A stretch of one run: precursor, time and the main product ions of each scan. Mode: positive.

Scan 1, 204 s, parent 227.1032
100.990[8]
139.052[5]
145.016[10]
154.065[41]
155.066[6]
161.066[5]
163.026[12]
181.076[100]
182.081[11]
183.077[6]
187.027[7]
189.043[15]
199.088[39]
200.090[5]
205.093[7]
207.055[19]
227.100[5]

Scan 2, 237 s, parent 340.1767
211.058[100]
222.077[47]
338.166[47]
340.173[59]

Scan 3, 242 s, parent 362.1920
360.193[22]
362.189[100]

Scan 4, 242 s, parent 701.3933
700.359[3]
701.393[100]

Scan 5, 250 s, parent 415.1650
153.023[7]
171.033[7]
189.043[6]
191.037[5]
197.046[4]
209.048[25]
210.054[5]
227.060[100]
228.063[12]
245.071[88]
246.072[10]
263.080[49]
264.084[7]
281.089[5]
413.275[3]
415.166[5]

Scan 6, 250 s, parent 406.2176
403.703[13]
406.216[100]

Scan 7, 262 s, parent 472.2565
133.085[12]
469.251[5]
470.752[6]
472.256[100]

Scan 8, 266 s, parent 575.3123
233.069[5]
537.276[4]
572.307[11]
572.811[14]
573.311[5]
575.315[100]

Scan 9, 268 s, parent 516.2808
133.088[4]
144.074[5]
513.786[3]
514.268[4]
516.281[100]

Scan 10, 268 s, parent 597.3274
133.087[6]
569.307[4]
594.325[8]
594.826[5]
595.313[4]
597.326[100]

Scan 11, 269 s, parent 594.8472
133.086[100]
177.119[64]
437.232[58]
537.284[66]
581.315[73]

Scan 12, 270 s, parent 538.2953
133.087[6]
144.077[4]
166.086[4]
177.112[6]
393.221[4]
535.289[5]
535.789[8]
538.294[100]

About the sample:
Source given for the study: Homo sapiens
Instrument: maXis
Health: asthma
Material: child mattress dust
Data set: Mattress Dust
